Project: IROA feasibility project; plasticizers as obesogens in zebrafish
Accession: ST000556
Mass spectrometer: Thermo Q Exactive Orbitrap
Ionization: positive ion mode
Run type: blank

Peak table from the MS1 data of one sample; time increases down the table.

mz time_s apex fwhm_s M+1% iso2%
70.514 192 2.4e4 44 - -
125.965 197 1.7e4 13 - -
82.022 199 2.1e4 5 - -
103.061 199 1.8e4 2 - -
159.138 200 1.8e4 189 - -
215.982 200 2.3e4 249 - -
99.055 202 6.7e4 6 - -
125.965 203 2.0e4 5 - -
182.081 203 1.9e4 4 - -
142.962 204 4.8e4 28 - -
187.964 204 2.0e4 10 - -
88.076 205 1.2e5 2 - -
102.535 205 2.8e4 13 - -
103.061 205 1.8e4 21 - -
82.022 208 1.8e4 9 - -
82.022 214 2.3e4 7 - -
85.028 214 2.8e4 20 - -
112.039 215 1.7e4 11 - -
88.076 215 1.3e5 16 - -
160.973 215 4.5e4 338 - -
102.021 215 2.0e4 15 - -
104.523 215 1.6e4 2 - -
117.029 217 1.7e4 95 - -
99.526 218 2.3e4 6 - -
125.965 219 1.7e4 3 - -
102.535 219 2.9e4 6 - -
211.940 220 1.7e4 116 - -
92.010 220 3.5e4 267 - -
125.003 221 5.4e4 227 - -
102.535 223 2.2e4 3 - -
88.076 226 1.3e5 6 - -
102.535 227 2.6e4 3 - -
102.518 228 4.6e4 331 - -
103.061 228 1.9e4 7 - -
82.022 229 1.6e4 4 - -
88.076 231 1.2e5 3 - -
82.022 232 1.8e4 3 - -
103.061 232 1.7e4 3 - -
154.941 232 4.6e4 303 - -
99.506 232 2.3e4 52 - -
125.965 233 1.9e4 19 - -
103.061 233 1.8e4 4 - -
88.076 234 1.3e5 7 - -
79.516 234 1.5e4 3 - -
102.535 235 2.7e4 6 - -
82.022 235 2.1e4 7 - -
93.015 235 2.1e4 2 - -
79.520 236 7.2e4 4 - -
99.055 237 7.4e4 36 - -
103.061 237 2.3e4 20 - -
142.959 238 2.1e4 5 - -
79.520 238 6.3e4 4 - -
140.982 238 8.1e4 310 - -
172.951 239 2.2e4 11 - -
76.039 239 5.0e4 43 - -
102.535 240 2.7e4 3 - -
80.016 241 1.6e4 4 - -
102.535 242 2.3e4 2 - -
102.535 244 2.6e4 2 - -
102.535 245 2.2e4 1 - -
97.008 246 4.3e4 157 - -
88.076 247 1.2e5 9 - -
174.953 248 2.2e4 306 - -
99.526 248 2.9e4 14 - -
156.014 249 1.8e4 199 - -
102.535 250 2.9e4 9 - -
184.485 250 1.7e4 12 - -
173.078 252 4.4e4 6 - -
151.096 252 1.6e4 6 - -
82.022 252 2.1e4 11 - -
125.965 254 1.9e4 8 - -
93.015 254 1.8e4 2 - -
90.504 255 2.6e4 20 - -
79.520 257 7.2e4 25 - -
116.027 259 1.8e4 2 - -
185.948 259 1.6e4 1 - -
88.076 259 1.2e5 10 - -
103.061 259 1.9e4 3 - -
125.965 260 1.6e4 3 - -
86.993 262 2.6e4 188 - -
146.029 265 5.9e4 305 - -
125.965 266 1.7e4 7 - -
82.022 266 1.9e4 14 - -
79.520 267 9.5e4 2 - -
142.990 267 2.2e4 73 - -
88.525 267 1.1e5 358 - -
104.523 267 6.1e4 1 - -
93.015 267 5.7e4 1 - -
102.535 267 4.5e4 5 - -
102.021 267 4.3e4 1 - -
113.529 267 2.3e4 3 - -
106.963 269 1.8e4 95 - -
79.520 270 7.0e4 7 - -
89.021 270 2.7e4 8 - -
70.514 270 2.2e4 5 - -
103.061 271 2.2e4 14 - -
157.973 271 9.3e4 344 - -
134.986 271 3.5e4 200 - -
97.039 271 1.6e4 6 - -
228.913 272 2.4e4 229 - -
